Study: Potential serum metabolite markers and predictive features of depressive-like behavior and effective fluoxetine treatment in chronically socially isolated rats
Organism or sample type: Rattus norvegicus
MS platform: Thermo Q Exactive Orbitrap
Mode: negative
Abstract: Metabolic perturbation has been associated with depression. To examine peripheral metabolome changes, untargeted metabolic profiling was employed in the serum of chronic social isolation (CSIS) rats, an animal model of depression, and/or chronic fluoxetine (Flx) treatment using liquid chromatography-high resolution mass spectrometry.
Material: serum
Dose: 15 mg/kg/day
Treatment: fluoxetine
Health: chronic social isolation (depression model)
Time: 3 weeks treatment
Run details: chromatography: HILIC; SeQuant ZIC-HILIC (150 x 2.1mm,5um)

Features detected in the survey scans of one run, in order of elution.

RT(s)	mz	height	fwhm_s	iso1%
1601	89.0347	3.3e4	76	-
1601	148.9810	2.1e4	43	-
1601	128.0542	7.8e3	119	-
1604	75.0090	2.4e5	17	-
1604	162.8472	1.4e4	113	-
1604	269.0253	1.2e4	146	-
1607	89.0377	1.8e4	20	-
1614	126.9374	3.0e5	23	-
1614	89.0479	4.9e4	30	-
1614	89.0429	1.2e4	20	-
1614	77.0157	1.1e4	33	-
1617	120.9025	4.3e4	30	-
1617	162.8329	1.2e4	66	-
1620	89.0473	5.2e4	40	-
1620	214.9710	8.5e3	96	-
1624	89.0019	3.7e4	20	-
1624	138.0320	2.9e4	268	-
1627	71.0139	5.2e4	36	-
1630	89.0386	9.7e3	23	-
1630	80.9172	8.6e3	93	-
1634	89.0487	3.3e4	20	-
1634	157.8842	1.8e4	116	-
1637	116.9298	9.3e4	13	-
1637	89.0342	3.3e4	43	-
1637	171.9479	1.7e4	99	-
1640	118.9054	1.5e5	43	-
1640	66.0097	8.5e4	73	-
1640	315.8331	1.5e4	43	-
1644	159.8796	2.7e5	140	-
1644	132.8690	2.4e5	70	-
1644	161.8767	1.6e5	140	3
1644	116.9084	1.5e5	43	-
1644	158.8477	1.4e5	143	-
1644	185.8664	7.6e4	126	-
1644	140.9873	3.4e4	86	-
1644	145.0517	3.2e4	17	-
1644	165.9068	1.8e4	200	-
1644	317.8300	1.1e4	66	-
1644	288.7663	7.3e3	67	-
1647	186.8648	1.1e4	110	-
1647	77.0156	8.2e3	23	-
1650	75.0089	2.4e5	142	-
1650	89.0026	4.7e4	69	-
1650	89.0161	2.7e4	67	-
1653	143.8662	2.1e5	73	3
1653	138.0320	3.3e4	33	-
1653	160.8800	7.7e3	103	-
1657	162.8333	1.3e4	70	-
1657	300.9626	8.4e3	47	-
1660	89.0279	1.9e5	67	-
1660	118.9054	1.5e5	27	-
1660	191.8558	1.2e5	130	-
1660	66.0097	8.7e4	17	-
1660	137.0256	3.8e4	30	-
1660	168.8878	1.7e4	107	-
1663	86.0002	2.5e5	76	-
1663	188.8622	3.2e4	126	-
1663	258.8188	3.1e4	97	-
1663	206.7896	8.0e3	119	-
1663	265.8510	6.7e3	37	-
1663	187.8715	6.7e3	57	-
1667	91.0293	1.7e5	70	-
1667	205.8401	1.6e4	110	-
1670	103.9212	6.9e3	70	-
1673	137.0255	3.3e4	20	-
1673	139.9041	8.2e3	54	-
1677	61.9883	5.1e5	23	-
1677	124.8924	2.3e4	117	-
1677	142.8695	8.8e3	136	-
1677	170.8850	8.7e3	30	-
1677	77.0156	8.2e3	30	-
1680	216.8770	5.6e4	120	-
1680	89.0479	3.9e4	27	-
1683	92.0351	5.3e5	51	-
1683	163.9092	3.2e4	187	-
1683	145.8633	3.0e4	113	-
1683	253.8268	2.7e4	97	-
1683	186.8983	2.1e4	96	-
1683	241.8991	1.7e4	67	-
1683	183.8987	1.4e4	143	-
1683	212.8851	1.2e4	83	-
1683	160.8500	9.6e3	44	-
1683	185.8964	7.7e3	157	-
1687	141.8691	3.4e5	130	-
1687	143.8662	2.1e5	61	-
1687	214.8805	1.8e5	103	-
1687	122.8955	7.1e4	127	-
1687	221.8428	4.7e4	94	-
1687	89.0030	4.3e4	20	-
1687	139.8740	2.7e4	117	-
1687	162.8472	1.1e4	27	-
1687	223.8399	8.5e3	81	-
1687	182.8973	6.9e3	67	-
1690	255.8222	4.4e5	97	-
1690	257.8193	4.1e5	97	-
1690	259.8160	1.3e5	100	-
1690	219.8457	7.5e4	94	-
1690	125.8744	5.3e4	120	-
1690	193.8161	3.8e4	88	-
1690	138.0320	3.6e4	136	-
1690	145.0517	3.5e4	135	-
1690	256.8220	2.9e4	94	-
1690	127.8715	2.8e4	124	-
1690	224.8274	2.3e4	70	-
1690	222.8301	2.2e4	54	-
1690	261.8129	1.7e4	97	-
1690	186.9152	1.7e4	53	-
1690	323.7354	9.9e3	27	-
1690	188.8953	9.6e3	47	-
1690	162.8327	8.8e3	20	-
1694	61.9882	5.7e5	24	-
1694	86.0001	2.9e5	17	-
1694	129.0570	1.7e5	34	-
1694	178.8812	1.1e5	24	-
1694	83.0255	1.1e5	106	-
1694	66.0097	1.0e5	40	-
1694	201.8027	9.7e4	84	-
1694	180.8797	4.4e4	61	-
1694	89.0470	4.2e4	17	-
1694	230.9971	2.1e4	140	-
1694	207.8372	2.0e4	80	-
1694	213.8898	1.6e4	131	-
1694	245.8946	1.4e4	121	-
1694	240.9790	9.7e3	122	-
1694	89.0071	8.0e3	99	-
1694	209.8342	7.6e3	57	-
1694	123.9032	7.5e3	127	-
1694	220.8458	7.2e3	53	-
1694	191.9328	7.0e3	34	-
1697	89.0019	3.1e4	20	-
1697	89.0348	2.3e4	20	-
1697	260.8158	8.9e3	94	-
1704	86.0001	2.2e5	41	-
1707	295.8195	6.9e3	64	-
1710	89.0280	1.4e5	58	-
1710	89.0026	3.3e4	34	-
1710	89.0345	2.0e4	34	-
1710	145.8632	1.9e4	27	-
1710	215.8864	9.4e3	115	-
1710	136.9109	8.2e3	111	-
1710	226.8243	6.7e3	50	-
1717	61.9882	5.8e5	40	-
1717	121.9453	4.5e4	117	-
1717	89.0159	2.4e4	34	-
1720	243.8992	3.3e4	121	-
1720	89.0470	3.2e4	27	-
1727	89.0224	1.1e5	75	-
1727	196.8120	1.8e4	78	-
1727	203.7996	7.8e3	78	-
1731	61.9883	5.8e5	31	-
1731	218.8767	1.1e4	61	-
1731	325.7323	9.0e3	81	-
1734	118.9054	1.4e5	68	-
1734	89.0472	3.0e4	44	-
1737	87.0095	5.1e5	17	-
1737	116.9084	1.5e5	54	-
1744	89.0481	2.0e4	24	-
1748	90.0284	5.2e5	17	-
1748	92.0351	3.5e5	58	-
1748	83.0255	9.9e4	54	-
1748	66.0097	9.5e4	41	3
1751	116.9299	1.1e5	118	-
1754	86.0002	2.1e5	37	-
1754	89.0336	1.7e4	34	-
1758	137.0256	2.6e4	31	-
1764	89.0348	2.0e4	51	-
1768	89.0027	2.3e4	45	-
1768	61.9897	1.0e4	34	-
1775	115.9220	5.3e4	41	-
1775	89.0163	2.4e4	17	-
1778	91.0043	4.9e5	28	-
1778	116.9299	1.3e5	104	-
1778	83.0255	8.0e4	14	-
1778	164.8401	7.8e3	108	-
1785	92.9287	1.3e5	102	-
1792	129.0570	8.2e4	24	-
1792	66.0097	7.2e4	14	-
1796	86.0002	2.3e5	28	-
1796	135.9721	3.3e4	147	-
1796	89.0342	2.0e4	42	-
1802	132.8693	1.2e5	28	-
1806	92.0351	2.4e5	56	-
1806	94.9258	1.0e5	31	-
1806	89.0477	2.0e4	28	-
1810	87.0094	3.8e5	31	-
1810	92.9287	1.6e5	38	-
1810	83.0255	9.7e4	35	-
1810	134.8959	9.4e4	38	-
1810	129.0570	7.4e4	14	-
1810	138.0320	3.5e4	35	-
1810	137.0257	2.0e4	28	-
1813	115.9220	7.6e4	42	-
1813	73.9707	3.3e4	81	-
1816	89.0466	1.7e4	28	-
1820	89.0023	2.1e4	31	-
1830	91.0043	3.7e5	35	-
1830	90.0284	3.6e5	21	-
1830	86.0001	2.6e5	35	-
1830	94.9258	1.1e5	127	-
1830	83.0255	1.0e5	46	-
